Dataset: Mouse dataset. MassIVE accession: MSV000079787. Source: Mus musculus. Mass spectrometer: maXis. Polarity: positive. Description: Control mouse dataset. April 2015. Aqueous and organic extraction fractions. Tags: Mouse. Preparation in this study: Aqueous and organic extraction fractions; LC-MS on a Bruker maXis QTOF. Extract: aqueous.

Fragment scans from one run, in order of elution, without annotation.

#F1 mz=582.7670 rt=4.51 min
120.0798:100;
129.1012:77;
201.1226:69;
253.1622:69;
417.2593:60;
169.0967:47;
270.1915:46;
110.0725:45;
213.0853:43;
185.0905:39;
413.1649:37;
557.3522:36;
389.2657:35;
217.0838:34;
183.1140:34;
245.0709:31;
226.1182:30;
502.2480:30

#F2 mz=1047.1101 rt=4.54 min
240.1334:100;
870.5065:74;
1047.0989:67;
183.1485:60;
298.1738:57;
187.1053:45;
786.2836:43;
325.2198:43;
129.0991:40;
353.2151:40;
308.1979:35;
226.1181:35;
871.0081:34;
650.3766:33;
136.0733:28;
586.2092:28;
777.4498:28;
159.0939:27

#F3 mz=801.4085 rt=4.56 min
799.3578:100;
284.1972:70;
171.1115:47;
143.1164:34;
328.1850:24;
383.2619:23;
300.1559:21;
185.0914:20;
498.2858:20;
185.1638:18;
187.1040:17;
175.1151:16;
263.1359:16;
286.1733:15;
213.1608:15;
256.1289:15;
512.3024:15;
415.1905:14

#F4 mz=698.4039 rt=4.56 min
187.1071:100;
183.1472:65;
181.0986:51;
199.1047:48;
493.2617:38;
226.1187:38;
169.1319:36;
157.1349:35;
294.1819:34;
110.0706:33;
215.1400:32;
298.1724:31;
211.1431:30;
171.1147:29;
295.1595:29;
197.1268:29;
201.1200:29;
129.1025:28

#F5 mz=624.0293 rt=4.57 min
622.0295:100;
540.0058:10;
558.0149:4;
477.9887:4;
393.9698:2;
475.9922:2;
624.0322:2

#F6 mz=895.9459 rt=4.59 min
380.1449:100;
251.1021:81;
223.1061:50;
649.8384:34;
215.1382:30;
475.2215:28;
493.2220:25;
802.4266:25;
224.1112:23;
650.3355:21;
175.1185:21;
689.3567:21;
650.8369:20;
120.0792:17;
381.1481:17;
895.9470:16;
185.0921:15;
213.0813:14

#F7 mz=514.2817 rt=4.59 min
201.1231:100;
213.0864:94;
185.0910:60;
129.1030:59;
143.0808:57;
301.1860:50;
229.1156:50;
344.1382:48;
173.1278:40;
104.0536:34;
244.1618:32;
441.1953:29;
228.1344:26;
271.0602:26;
141.1021:25;
183.1131:24;
110.0700:23;
191.0835:22

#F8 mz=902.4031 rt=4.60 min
214.1547:100;
242.1486:52;
902.4045:43;
120.0817:33;
372.1909:30;
277.1157:28;
197.1260:23;
196.1435:21;
215.1548:18;
389.2185:18;
155.0786:16;
224.1403:16;
500.2471:15;
893.3846:15;
894.3889:14;
518.2593:14;
169.1322:13;
722.3264:12

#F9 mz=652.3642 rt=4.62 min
185.1644:100;
213.1593:95;
227.1020:71;
495.7644:58;
199.1071:52;
288.2018:39;
496.2675:34;
340.1853:31;
175.1183:30;
136.0754:27;
314.2047:27;
488.2818:27;
546.2858:23;
215.1376:23;
328.1482:20;
546.7910:19;
187.1434:19;
171.1115:19

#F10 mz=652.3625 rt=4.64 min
185.1637:100;
213.1592:71;
227.1032:50;
288.2031:38;
495.7643:35;
199.1072:33;
496.2644:32;
314.2055:29;
136.0749:27;
120.0790:21;
340.1855:21;
215.1378:21;
175.1161:19;
129.1016:19;
488.2797:19;
537.2812:18;
201.1215:17;
546.2894:17

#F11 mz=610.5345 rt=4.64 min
244.1654:100;
120.0818:91;
110.0726:81;
129.1030:78;
173.1285:77;
459.1541:71;
201.1223:67;
136.0753:65;
169.1342:56;
228.1368:52;
187.1087:52;
158.0904:51;
207.1135:50;
229.1525:50;
215.1429:47;
104.0519:46;
159.0916:43;
147.1114:43

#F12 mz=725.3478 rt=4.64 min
284.1222:100;
213.0874:37;
397.2079:19;
285.1250:19;
136.0753:15;
185.0898:12;
129.1023:11;
369.2099:9;
329.1495:9;
266.1107:8;
277.1533:8;
169.0958:8;
120.0816:7;
398.2126:7;
159.0881:7;
256.1260:7;
201.1223:6;
249.1593:6

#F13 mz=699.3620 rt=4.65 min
223.1084:100;
185.1621:62;
213.1597:46;
129.1013:36;
380.1458:33;
213.0856:29;
251.1031:28;
215.1383:24;
599.3124:22;
371.1926:20;
260.1241:20;
201.1221:20;
136.0721:20;
211.1417:19;
227.1066:18;
695.3829:18;
242.1519:18;
258.1066:18

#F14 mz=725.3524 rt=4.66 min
284.1230:100;
213.0848:51;
397.2073:26;
722.3850:15;
285.1264:13;
329.1523:12;
159.0926:11;
171.1124:10;
225.1229:10;
560.2639:10;
256.1264:9;
175.1163:9;
251.1400:9;
136.0773:9;
195.0753:9;
201.1181:9;
266.1157:9;
217.1205:9

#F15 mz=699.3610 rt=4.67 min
185.1653:100;
120.0799:94;
251.1050:85;
129.1006:82;
185.1267:62;
213.1592:60;
157.0971:53;
223.1051:50;
244.0892:46;
215.1360:46;
301.1074:45;
235.1080:45;
110.0727:43;
131.1198:41;
203.1022:40;
169.0968:39;
398.1806:38;
199.1075:38

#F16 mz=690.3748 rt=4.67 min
120.0795:100;
129.1011:90;
244.1671:72;
110.0725:41;
185.0929:38;
183.1495:35;
212.1008:35;
214.1145:32;
217.1331:32;
235.1120:32;
211.1414:31;
523.2542:30;
226.1197:30;
115.0841:30;
257.1197:29;
172.1192:29;
242.1451:29;
213.0812:28

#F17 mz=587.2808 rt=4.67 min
120.0805:100;
129.1022:58;
110.0706:57;
225.0972:45;
213.0867:42;
136.0749:42;
156.0777:41;
187.1068:37;
243.1076:33;
185.0891:33;
558.0174:32;
428.1896:30;
330.1442:29;
227.1012:27;
226.1510:27;
199.1084:25;
253.1628:25;
244.1685:22

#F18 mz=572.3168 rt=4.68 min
136.0736:100;
159.0915:98;
129.1026:89;
120.0803:79;
110.0705:76;
199.1786:71;
214.1139:66;
516.2859:66;
157.1345:59;
201.1201:57;
229.1104:51;
169.1333:41;
202.1260:41;
183.1430:39;
549.7864:39;
247.1468:38;
173.1264:38;
217.1330:38

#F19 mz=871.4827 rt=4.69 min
312.1271:100;
243.1062:95;
443.2202:88;
643.3351:82;
871.4832:80;
556.3059:74;
229.1561:69;
425.2133:65;
426.2115:46;
626.3295:46;
330.1371:45;
120.0811:44;
625.3268:42;
644.3358:39;
316.1851:38;
155.0802:37;
401.2338:34;
598.3213:34

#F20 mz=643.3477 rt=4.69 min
155.0836:100;
129.1019:98;
173.1295:87;
136.0741:82;
201.1237:80;
215.1397:71;
159.0939:66;
120.0807:66;
171.1112:59;
302.1473:58;
227.0990:57;
228.1338:56;
530.2682:56;
185.0913:53;
229.0913:50;
199.1062:50;
110.0705:48;
278.1121:48

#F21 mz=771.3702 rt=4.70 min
658.2766:100;
658.7798:71;
302.1493:52;
155.0807:47;
129.1015:47;
199.1798:44;
659.2755:43;
120.0800:32;
256.0908:30;
244.1677:28;
227.1736:24;
203.1135:22;
175.1210:22;
274.1026:22;
159.0900:21;
596.2753:21;
243.1134:21;
199.1089:20

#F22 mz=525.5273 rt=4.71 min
129.1017:100;
120.0803:74;
211.1409:43;
121.0884:34;
207.1136:34;
110.0720:33;
215.0968:30;
169.0965:28;
183.1499:28;
199.1832:28;
213.0877:28;
187.1074:26;
159.0883:25;
226.1154:24;
183.1089:23;
282.1799:23;
141.1040:23;
185.0938:23

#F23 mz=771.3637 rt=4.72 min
658.2836:100;
199.1788:69;
658.7836:56;
302.1477:47;
155.0812:40;
652.2947:39;
129.0994:33;
171.1147:28;
659.2812:26;
424.2348:25;
187.0688:25;
227.1779:23;
120.0796:22;
229.1564:21;
136.0730:21;
175.1147:20;
659.7921:19;
649.7676:19

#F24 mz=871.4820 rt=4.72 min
871.4894:100;
243.1074:98;
643.3362:88;
425.2125:82;
556.3026:69;
312.1267:52;
626.3133:52;
201.1220:51;
276.1342:49;
443.2216:48;
143.1141:47;
330.1378:45;
110.0708:43;
391.1580:39;
227.0980:37;
120.0819:36;
408.1893:36;
226.1204:35

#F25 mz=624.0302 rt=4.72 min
622.0292:100;
540.0054:14;
477.9886:6;
558.0144:5;
393.9699:3;
455.9855:3;
413.9772:3;
624.0308:3;
475.9931:3;
331.9545:2

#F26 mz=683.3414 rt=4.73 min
129.1007:100;
622.0264:63;
120.0805:56;
244.1611:56;
199.1072:36;
143.0782:36;
229.1546:34;
169.1299:34;
136.0740:33;
245.0705:33;
199.1796:31;
201.1213:30;
227.1017:30;
207.1122:28;
155.0817:28;
285.1505:27;
147.1121:26;
332.1527:26

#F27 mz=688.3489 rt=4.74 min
120.0798:100;
129.1014:84;
244.1647:62;
207.1114:58;
155.0799:51;
110.0709:48;
235.1040:47;
215.1372:40;
136.0753:36;
227.1029:34;
104.0540:32;
213.0869:31;
430.2365:28;
199.1094:28;
358.1620:27;
147.1115:25;
211.1398:25;
197.1287:24

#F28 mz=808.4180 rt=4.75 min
185.1289:100;
330.1612:78;
298.2127:70;
231.0937:62;
429.2321:45;
328.1824:43;
136.0720:42;
157.1318:42;
187.1087:39;
361.2134:39;
185.1627:37;
203.1015:36;
201.1209:35;
542.2853:34;
129.1046:32;
213.1590:32;
155.0816:31;
214.1526:30

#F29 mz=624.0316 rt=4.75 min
622.0288:100;
540.0052:10;
477.9894:4;
558.0146:4;
393.9695:3;
455.9859:3;
475.9923:3;
624.0330:2

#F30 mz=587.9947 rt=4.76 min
129.1017:100;
120.0793:70;
229.1174:60;
110.0718:52;
215.1380:45;
213.0847:42;
201.1221:40;
197.1251:35;
141.0649:34;
187.1431:32;
217.1335:32;
211.1425:32;
585.3278:32;
244.1304:31;
200.1375:31;
199.1050:28;
244.1649:28;
185.0901:27

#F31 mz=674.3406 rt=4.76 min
120.0800:100;
129.1024:84;
147.1124:81;
244.1638:62;
207.1128:49;
227.0973:46;
201.1219:45;
155.0805:43;
226.1513:38;
284.1178:33;
199.1089:32;
290.1303:31;
157.0977:30;
245.1597:30;
169.1307:30;
187.1073:30;
328.1440:30;
358.2045:29

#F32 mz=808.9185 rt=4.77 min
185.1262:100;
298.2136:89;
157.1333:77;
330.1671:61;
129.0999:57;
120.0795:55;
361.2204:50;
104.0526:48;
755.4398:44;
110.0695:43;
159.0935:42;
227.1043:42;
512.3036:40;
641.3486:40;
197.1263:36;
185.1643:34;
231.0942:33;
328.1877:32

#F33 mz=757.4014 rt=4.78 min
346.1045:100;
289.0833:60;
459.1870:60;
757.4043:32;
174.0574:31;
431.1930:30;
213.0839:30;
290.0927:25;
347.1093:23;
146.0616:19;
258.1417:19;
478.7843:19;
558.2586:18;
173.0548:17;
744.4760:17;
175.1173:16;
754.6983:16;
397.2062:16

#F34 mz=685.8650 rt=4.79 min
622.0270:100;
129.1030:92;
187.1421:79;
183.1469:71;
215.1374:63;
227.1079:63;
197.1276:57;
110.0707:55;
392.1805:53;
229.1240:53;
159.0895:51;
143.1165:47;
199.1811:45;
201.1222:44;
310.1463:43;
682.3429:41;
340.1874:39;
254.1512:39

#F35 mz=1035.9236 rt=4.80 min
388.0988:100;
572.2188:98;
643.2529:80;
501.1820:71;
573.2203:38;
473.1867:38;
1035.9240:36;
756.3403:30;
273.0701:29;
644.2543:23;
502.1869:19;
855.4097:19;
757.3399:17;
231.0598:15;
389.0988:13;
474.1878:12;
574.2210:11;
158.0447:10

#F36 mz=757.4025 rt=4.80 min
346.1052:100;
289.0839:45;
431.1954:33;
459.1908:31;
174.0590:27;
757.3962:27;
478.7770:20;
129.1006:19;
258.1432:16;
744.4734:16;
120.0822:15;
290.0875:13;
460.1896:13;
347.1079:13;
173.0525:11;
240.1336:11;
136.0786:11;
560.3494:11

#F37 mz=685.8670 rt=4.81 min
622.0322:100;
129.1031:84;
201.1198:72;
155.0818:67;
187.1458:66;
215.1377:63;
136.0737:62;
173.1258:59;
183.1463:58;
197.1259:57;
159.0869:57;
110.0707:56;
244.1640:49;
310.2110:48;
229.1172:43;
213.0866:41;
244.1277:41;
120.0817:41

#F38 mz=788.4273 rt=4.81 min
228.1320:100;
129.1027:65;
398.2424:59;
229.1188:48;
136.0757:46;
261.0878:41;
199.1805:38;
561.3022:35;
242.1496:33;
171.1116:33;
280.1645:33;
183.1468:32;
298.1824:31;
299.1660:31;
159.0869:30;
441.2622:29;
269.1675:29;
331.1309:28

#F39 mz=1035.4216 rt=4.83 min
501.1837:100;
572.2164:96;
643.2584:84;
388.0931:67;
1035.4211:37;
756.3380:37;
757.3364:24;
231.0598:22;
201.1242:21;
573.2173:20;
273.0724:20;
855.3820:20;
473.1880:19;
855.4224:18;
555.1887:18;
644.2611:17;
1001.3326:17;
324.0679:16

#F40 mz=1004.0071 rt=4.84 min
1004.0074:100;
110.0729:21;
512.2801:20;
251.1545:19;
1000.9973:18;
185.0900:18;
989.9868:18;
229.1499:17;
996.9282:16;
995.4633:16;
173.1309:15;
870.4292:15;
545.2756:14;
885.4111:14;
226.1515:14;
269.1525:14;
209.0907:14;
258.1049:14

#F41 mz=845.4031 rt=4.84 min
402.1583:100;
283.1760:86;
731.3572:81;
515.2441:74;
120.0817:68;
732.3541:57;
129.1021:52;
260.0872:45;
187.1076:43;
346.1542:38;
331.1213:33;
733.3562:32;
216.1013:29;
516.2625:28;
418.2130:28;
155.0816:27;
614.2933:27;
261.0906:27

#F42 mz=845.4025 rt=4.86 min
402.1573:100;
283.1747:87;
731.3536:84;
129.1020:65;
515.2347:60;
732.3552:52;
449.1859:44;
201.1226:40;
260.0875:38;
384.1531:37;
374.1628:32;
183.1494:31;
120.0797:30;
258.1020:28;
356.1499:28;
403.1698:28;
245.1244:27;
383.1934:27

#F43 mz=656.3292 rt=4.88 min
244.1649:100;
129.1019:65;
174.0575:62;
201.1217:50;
120.0799:50;
146.0622:49;
249.1239:46;
231.1112:37;
102.0547:37;
303.0999:37;
185.1282:34;
259.1056:33;
300.1534:30;
187.1418:29;
374.1342:28;
173.1275:27;
226.1515:24;
245.1682:23

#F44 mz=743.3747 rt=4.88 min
136.0740:100;
628.3380:99;
175.1203:88;
201.1232:70;
155.0807:60;
314.6714:59;
173.1301:41;
531.2927:39;
187.1086:38;
156.0790:38;
611.3273:36;
187.0762:34;
197.1216:33;
245.0825:32;
677.3472:32;
110.0727:32;
629.3392:32;
167.0880:31

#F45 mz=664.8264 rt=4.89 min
177.1029:100;
120.0803:66;
201.1234:61;
129.1011:56;
547.2832:56;
205.0982:52;
185.0930:51;
226.1510:41;
263.1411:39;
215.1357:37;
622.0291:37;
136.0753:36;
155.0863:32;
214.1250:32;
173.1262:31;
589.3074:31;
213.0841:30;
656.3359:27

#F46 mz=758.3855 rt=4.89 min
120.0814:100;
346.1065:71;
129.1018:64;
289.0867:54;
229.1246:42;
226.1173:36;
478.7791:34;
136.0750:34;
110.0721:32;
212.1005:32;
199.1059:31;
441.1841:31;
326.1721:31;
427.1871:31;
227.1082:29;
447.2212:28;
187.1062:28;
169.0966:27

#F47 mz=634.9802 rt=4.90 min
129.1021:100;
186.0857:68;
120.0813:61;
226.1171:60;
152.0369:44;
136.0736:42;
201.1190:42;
197.1277:40;
110.0697:39;
227.1747:39;
243.1393:37;
256.1364:35;
173.1281:35;
244.1267:35;
169.0607:35;
628.2700:33;
185.0863:32;
217.0813:31

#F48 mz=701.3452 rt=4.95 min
136.0772:100;
226.1520:93;
129.1019:86;
520.2693:71;
120.0811:62;
110.0709:55;
227.1031:52;
213.0837:51;
102.0534:47;
355.1938:47;
127.0879:46;
229.1221:44;
228.0985:37;
159.0927:37;
211.1410:37;
439.2343:37;
245.0710:36;
175.1187:36

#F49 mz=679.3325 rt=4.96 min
129.1020:100;
171.1493:93;
314.1684:86;
199.1446:84;
622.0212:71;
201.1228:67;
186.0911:57;
155.0825:53;
136.0751:50;
360.1564:49;
451.1992:48;
120.0804:44;
431.1996:43;
226.1161:42;
235.1095:42;
187.1053:41;
216.1324:39;
199.1813:38

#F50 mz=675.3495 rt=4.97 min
312.1547:100;
129.1018:78;
215.1390:74;
187.1439:73;
110.0721:73;
197.1280:73;
169.1336:71;
120.0816:55;
314.1689:55;
313.1551:54;
310.2108:48;
431.2167:46;
167.0795:46;
213.0850:44;
229.1185:44;
235.1081:43;
195.1071:43;
226.1212:43

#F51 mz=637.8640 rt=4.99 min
227.1755:100;
199.1799:77;
120.0801:43;
214.1548:40;
136.0739:38;
129.1017:32;
213.1524:32;
175.1192:29;
199.1433:28;
215.1033:25;
200.1817:24;
228.1799:24;
169.1344:21;
513.2414:21;
327.2440:20;
169.0973:20;
183.1449:19;
197.1317:18

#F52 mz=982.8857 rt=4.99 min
281.1115:100;
120.0794:79;
786.3039:30;
982.8933:27;
129.1019:25;
233.1664:24;
785.7912:21;
732.2837:17;
104.0523:17;
261.1598:16;
257.1300:16;
655.3058:16;
240.1349:15;
451.2155:14;
777.2844:14;
632.3534:13;
337.2576:13;
375.2005:13

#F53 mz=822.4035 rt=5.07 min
822.4098:100;
618.2376:35;
418.1221:35;
663.3427:34;
394.2045:31;
201.1207:27;
245.0753:26;
303.1055:25;
610.3253:25;
155.0832:25;
171.1109:25;
519.2249:25;
279.1315:24;
536.1926:22;
102.0570:22;
280.1674:21;
480.2805:21;
174.0582:21

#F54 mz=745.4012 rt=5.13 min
185.1627:100;
639.3287:64;
227.1014:63;
199.1061:47;
639.8314:42;
120.0800:37;
483.2659:36;
640.3253:35;
237.1239:34;
213.1578:31;
228.1133:31;
462.2623:27;
340.1850:26;
265.1309:23;
166.0851:22;
129.1037:21;
596.3010:21;
623.3127:20

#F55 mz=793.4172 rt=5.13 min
480.2762:100;
462.2632:80;
500.2102:68;
126.0209:64;
518.2228:57;
481.2814:48;
337.2489:42;
536.2310:36;
463.2696:34;
159.1145:32;
538.2754:31;
355.2620:24;
502.2536:20;
482.2705:20;
501.2099:17;
502.2242:17;
148.0022:16;
519.2256:15

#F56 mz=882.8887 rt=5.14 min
388.0970:100;
572.2178:99;
501.1799:86;
643.2538:72;
473.1860:39;
231.0599:31;
644.2584:26;
756.3370:25;
273.0705:24;
811.3028:23;
158.0434:23;
573.2178:21;
389.1013:21;
502.1816:21;
696.2814:19;
438.1829:18;
855.4051:15;
256.1641:15

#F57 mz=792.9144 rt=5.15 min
480.2756:100;
462.2650:65;
337.2500:55;
500.2106:55;
126.0216:52;
518.2169:49;
536.2297:46;
481.2789:36;
355.2592:27;
538.2827:23;
338.2575:21;
502.2599:21;
501.2134:19;
519.2240:16;
463.2709:15;
520.2607:15;
159.1158:13;
643.2333:12

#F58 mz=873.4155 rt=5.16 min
572.2145:100;
501.1786:84;
388.0952:64;
480.2769:38;
643.2519:38;
573.2191:31;
502.1848:31;
473.1825:27;
215.1369:27;
481.2769:20;
126.0210:19;
644.2660:18;
756.3423:18;
370.0798:17;
462.2665:15;
256.1681:15;
704.6683:15;
645.2634:14

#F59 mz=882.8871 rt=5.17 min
572.2174:100;
388.0964:98;
501.1803:85;
643.2548:61;
756.3369:32;
573.2198:32;
473.1860:30;
231.0608:29;
273.0703:29;
811.3022:27;
250.1221:25;
502.1799:22;
438.1806:22;
696.2729:20;
757.3418:18;
644.2537:17;
389.0982:16;
855.3984:15

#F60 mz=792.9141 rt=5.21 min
480.2731:100;
462.2668:67;
534.2155:54;
126.0208:53;
518.2249:48;
355.2628:44;
481.2784:42;
536.2626:32;
502.2562:32;
500.2119:29;
337.2499:27;
538.2823:25;
552.2331:25;
319.2358:24;
478.2637:24;
129.1046:22;
516.1985:21;
539.2781:19

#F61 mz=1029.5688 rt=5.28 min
496.2718:100;
480.2753:96;
478.2591:45;
462.2643:42;
497.2748:31;
514.2830:28;
481.2793:27;
498.2797:20;
126.0214:19;
460.2504:19;
353.2473:16;
479.2630:14;
461.2558:14;
463.2666:12;
355.2623:10;
515.2870:8;
335.2377:8;
482.2802:7

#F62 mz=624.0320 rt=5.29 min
622.0285:100;
540.0046:13;
477.9894:5;
558.0151:4;
455.9857:3;
393.9694:3;
475.9919:3;
624.0302:2;
415.9706:2;
541.0038:2

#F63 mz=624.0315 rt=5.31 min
622.0287:100;
540.0056:11;
477.9893:5;
558.0170:3;
475.9940:3;
624.0316:2;
455.9848:2;
393.9698:2;
415.9721:2

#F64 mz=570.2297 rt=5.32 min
552.2238:100;
554.2439:66;
553.2231:58;
570.2348:56;
516.1864:39;
129.1017:39;
534.2000:29;
568.2759:26;
501.2499:24;
110.0727:24;
368.1899:23;
445.1996:22;
385.2023:22;
387.1657:21;
221.1323:21;
550.1967:21;
517.1842:21;
553.7321:20

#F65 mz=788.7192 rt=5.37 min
129.1011:100;
371.1927:80;
274.1383:61;
110.0703:53;
136.0749:46;
467.2214:45;
120.0794:37;
212.1019:35;
215.1418:34;
786.3312:34;
173.1262:33;
655.3759:33;
197.1272:31;
602.6748:31;
126.0205:30;
326.1706:28;
482.3320:28;
143.0772:28

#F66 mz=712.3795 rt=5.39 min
258.1063:100;
129.1016:72;
183.0770:56;
357.1794:50;
240.0999:44;
215.1350:37;
136.0725:34;
201.1228:33;
120.0793:30;
229.1501:30;
245.1252:30;
130.1048:29;
244.1227:28;
175.1205:28;
498.2603:28;
110.0722:27;
143.1221:27;
187.1468:27

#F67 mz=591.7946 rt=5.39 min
554.2443:100;
552.2277:67;
129.1012:37;
136.0766:35;
249.1226:33;
120.0800:28;
570.2356:28;
553.2327:21;
185.1320:18;
143.0788:18;
215.1411:17;
216.0966:17;
536.2216:17;
201.1222:16;
336.1154:16;
212.1321:15;
546.2476:15;
110.0726:14

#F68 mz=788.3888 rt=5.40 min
136.0732:100;
129.1009:99;
371.1882:91;
120.0803:84;
201.0878:70;
372.1931:48;
520.2606:48;
187.1446:48;
197.1316:44;
159.0898:43;
173.1253:42;
183.1493:42;
536.3141:41;
496.2788:41;
478.2543:40;
171.0788:39;
335.2523:39;
215.1377:39

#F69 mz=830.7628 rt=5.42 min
201.1246:100;
173.1280:93;
120.0790:58;
129.1013:47;
572.2111:36;
388.1007:33;
260.1044:30;
251.1070:29;
457.2276:27;
169.1322:24;
501.1868:24;
159.0888:23;
197.1322:23;
229.1170:22;
155.0846:22;
558.2723:21;
559.3179:21;
778.3774:21

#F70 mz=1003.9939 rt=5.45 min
1003.9965:100;
896.9457:93;
493.2771:73;
214.1194:67;
181.0945:64;
394.1991:56;
412.2129:53;
280.1637:48;
494.2739:45;
897.9477:44;
973.4624:44;
442.2778:39;
199.1070:38;
832.4116:36;
483.2816:36;
395.1968:34;
260.1075:33;
571.3187:33

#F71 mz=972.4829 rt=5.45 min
572.2175:100;
643.2571:83;
501.1852:57;
644.2504:41;
756.3405:36;
388.0973:30;
573.2279:30;
855.4014:27;
129.0975:25;
462.2611:19;
502.1832:17;
120.0817:17;
502.2506:16;
540.3160:16;
645.2629:16;
794.4229:16;
482.7518:15;
793.3976:15

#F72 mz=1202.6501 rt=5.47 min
429.2690:100;
774.4056:57;
1202.6581:37;
675.3285:32;
775.4021:31;
362.1712:30;
417.2539:28;
300.1716:27;
645.3504:24;
558.3163:22;
1071.5692:22;
776.4069:22;
1185.6267:21;
120.0792:21;
430.2678:21;
532.2712:19;
318.1787:19;
528.2667:18

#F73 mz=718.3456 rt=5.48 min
215.1390:100;
129.1027:57;
120.0797:50;
201.1235:50;
233.0917:42;
158.0954:40;
172.1149:40;
244.0889:36;
110.0694:35;
211.1431:33;
337.1858:32;
302.1383:31;
475.2380:30;
183.1137:29;
260.1037:29;
586.2863:29;
217.1362:28;
342.6708:28

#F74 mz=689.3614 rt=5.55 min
159.1141:100;
187.1050:56;
531.7861:51;
110.0702:50;
159.0913:47;
155.0809:45;
129.1026:44;
632.3798:43;
120.0831:38;
101.0692:36;
260.1052:34;
633.3737:31;
365.2113:30;
149.0750:29;
356.1409:28;
142.0712:27;
457.2204:25;
195.1118:25
